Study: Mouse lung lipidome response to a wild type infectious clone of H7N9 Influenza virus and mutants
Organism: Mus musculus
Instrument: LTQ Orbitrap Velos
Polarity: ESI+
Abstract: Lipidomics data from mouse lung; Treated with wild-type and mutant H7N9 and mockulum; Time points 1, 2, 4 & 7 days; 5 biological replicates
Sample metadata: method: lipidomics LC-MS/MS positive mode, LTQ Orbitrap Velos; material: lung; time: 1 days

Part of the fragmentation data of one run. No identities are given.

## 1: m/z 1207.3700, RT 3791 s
(659.3337,30); (759.9490,48); (766.6234,44); (839.9039,29); (873.5524,45); (961.5997,31); (1019.8613,38); (1060.8007,72); (1147.0681,28); (1150.0660,35); (1151.2885,58); (1163.2407,36); (1189.8719,100); (1190.9003,35)

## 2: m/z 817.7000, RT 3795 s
(184.0078,100); (184.9813,23); (186.0002,7); (798.7140,8); (799.7534,13); (817.7079,10)

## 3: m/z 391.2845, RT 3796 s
(113.1125,32); (148.9367,100); (166.9645,22); (261.0133,22); (279.0720,100); (373.2498,9)

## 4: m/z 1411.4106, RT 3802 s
(306.9363,39); (751.6528,53); (950.9465,80); (1297.0520,100); (1338.3063,65); (1352.4097,21); (1394.2556,16)

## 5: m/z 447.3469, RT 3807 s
(85.1048,18); (99.0776,17); (141.0492,63); (148.9810,5); (289.0862,100); (307.1590,29); (431.0854,7)

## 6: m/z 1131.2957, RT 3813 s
(281.0804,30); (341.0340,38); (355.0809,87); (356.0422,42); (357.0425,28); (371.1111,100); (372.1156,32); (373.1495,31); (429.1095,25); (430.1509,26); (431.0940,34); (445.1347,63); (446.1789,28); (447.1823,25)

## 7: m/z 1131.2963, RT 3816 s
(266.9989,27); (281.0725,21); (341.0897,45); (342.1002,23); (355.0698,89); (356.1041,40); (371.1135,100); (372.1200,36); (429.0722,42); (430.1138,36); (445.1331,71); (446.1835,54); (503.1720,16); (519.1626,17)

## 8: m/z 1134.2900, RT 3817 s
(343.0187,50); (355.0623,89); (356.0480,73); (357.0824,96); (371.0563,77); (372.1371,62); (373.0804,100); (429.1075,57); (430.0728,49); (431.0858,75); (445.0808,66); (446.1547,61); (447.0934,100); (448.1843,54)

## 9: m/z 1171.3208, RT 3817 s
(588.4392,27); (773.9634,28); (787.5249,26); (837.8959,34); (843.6178,36); (844.6664,25); (873.5463,30); (886.9611,26); (1054.8328,24); (1097.8400,26); (1112.1050,28); (1137.3894,55); (1154.0303,100); (1155.1573,37)

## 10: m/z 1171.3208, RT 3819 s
(835.7094,48); (837.8206,19); (872.6444,10); (912.0614,11); (938.9613,11); (1110.8997,30); (1112.1077,18); (1112.9253,17); (1124.7842,18); (1125.9558,100); (1126.8613,30); (1136.6392,10); (1153.0953,53); (1154.0068,30)

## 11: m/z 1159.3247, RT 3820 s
(266.9355,58); (326.9283,26); (355.0330,29); (371.1514,38); (423.4503,24); (429.2175,71); (430.1363,24); (445.1326,47); (503.2879,25); (811.8713,27); (987.4635,28); (997.9647,24); (1124.0581,32); (1141.0568,100)

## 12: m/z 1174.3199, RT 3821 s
(655.4117,80); (668.2787,57); (690.7042,42); (707.6527,53); (795.6741,64); (797.3734,44); (798.7355,46); (836.0499,55); (836.6737,58); (1021.7264,59); (1113.6732,61); (1140.0150,40); (1156.0422,73); (1157.2839,100)

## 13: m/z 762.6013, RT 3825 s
(183.9980,100); (577.4993,8); (621.6443,12); (663.4755,11)

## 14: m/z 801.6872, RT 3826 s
(183.9935,100); (518.4203,6); (519.3936,7); (536.3838,4); (537.4081,7); (544.4222,8); (545.4095,17); (563.4343,7); (573.5599,6); (577.5823,7); (578.5677,12); (660.6324,17); (759.6384,4); (783.7213,26)

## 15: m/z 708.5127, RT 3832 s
(184.0735,10); (439.2041,22); (495.2667,100); (551.3292,44); (607.3914,8)

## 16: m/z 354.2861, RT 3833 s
(103.0605,100); (175.0209,74); (336.3513,7); (337.1996,33)

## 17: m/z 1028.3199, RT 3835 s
(163.0609,5); (223.0638,5); (237.0794,100); (238.0798,24); (239.0762,15); (311.0986,6)

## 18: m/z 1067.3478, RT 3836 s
(417.3013,57); (445.3418,11); (635.5815,69); (757.7140,13); (758.6638,45); (759.6611,12); (801.4673,43); (1007.9540,23); (1011.1368,12); (1011.7659,38); (1012.7996,100); (1024.8763,21); (1049.9962,65); (1050.8215,56)

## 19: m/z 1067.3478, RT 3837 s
(417.3567,62); (459.4007,15); (635.5446,59); (729.6970,15); (757.6552,73); (759.5774,19); (785.6473,26); (836.6332,15); (955.7308,36); (994.3262,14); (1007.1444,17); (1011.6139,100); (1048.9387,54); (1049.9281,58)

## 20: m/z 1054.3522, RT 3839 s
(429.1356,11); (793.5184,10); (824.7454,14); (837.4575,9); (890.0623,10); (909.0309,11); (938.0710,9); (978.1865,100); (981.8987,9); (982.7457,8); (994.9696,9); (1021.7379,8); (1036.9882,9); (1038.0464,15)

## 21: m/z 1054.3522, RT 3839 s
(402.3174,17); (403.3691,18); (503.1852,10); (669.4476,11); (809.7566,7); (810.7102,7); (840.0220,8); (977.2986,100); (994.1581,11); (995.9464,7); (996.9584,8); (1009.2206,8); (1035.9539,24); (1037.0249,11)

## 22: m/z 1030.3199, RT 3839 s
(163.0601,6); (223.0634,4); (237.0795,100); (238.0800,40); (239.0763,45)

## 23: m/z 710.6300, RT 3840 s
(439.4427,4); (647.5372,7); (664.6682,15); (665.4922,100); (692.7231,6); (693.5350,5)

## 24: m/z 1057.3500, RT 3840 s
(237.1806,16); (403.2997,8); (431.0977,12); (649.6029,78); (650.6687,12); (651.5582,100); (652.5204,9); (677.7427,13); (813.8479,9); (979.0970,8); (980.3943,70); (996.9823,8); (1039.0894,26); (1039.9457,18)

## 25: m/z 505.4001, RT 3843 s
(281.1203,15); (283.1430,25); (343.0509,8); (417.1644,13); (431.1650,12); (445.4736,15); (447.1642,22); (459.4759,10); (460.3829,29); (461.2202,7); (463.3417,11); (469.4659,15); (487.4321,100); (488.3328,20)

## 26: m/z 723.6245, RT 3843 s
(114.8634,20); (127.9187,29); (146.9809,65); (162.0819,24); (183.0283,27); (184.0734,100); (307.9083,24); (372.1388,21); (400.9178,21); (410.4595,30); (634.4711,23); (698.9987,29); (714.7402,23)

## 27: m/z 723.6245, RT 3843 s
(184.1250,12); (383.4446,12); (439.3944,20); (599.5288,100); (608.7694,14); (625.6292,38); (660.6461,13); (663.6678,15); (664.6113,12); (665.6256,12); (667.5697,12); (678.6074,19); (705.6569,51); (706.5853,49)

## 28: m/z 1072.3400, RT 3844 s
(341.0583,49); (343.1291,31); (355.1883,57); (356.1344,32); (371.0847,89); (373.2772,40); (429.1457,84); (430.0979,25); (445.1685,60); (446.1620,51); (519.1158,25); (1011.8925,53); (1014.9628,26); (1054.3890,100)

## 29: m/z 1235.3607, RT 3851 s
(355.1232,77); (429.0794,44); (430.2588,21); (503.1836,22); (577.4199,19); (739.6467,20); (920.3242,48); (948.8278,23); (1087.0588,23); (1102.9060,25); (1184.2368,26); (1185.6815,87); (1186.4392,100); (1200.4326,64)

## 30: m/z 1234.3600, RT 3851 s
(281.0392,28); (341.0571,29); (355.0979,25); (429.1604,65); (503.1484,25); (920.2389,47); (1040.6670,32); (1076.2413,16); (1088.8635,22); (1184.2307,44); (1185.4229,56); (1199.3639,98); (1216.0171,100); (1217.0768,40)
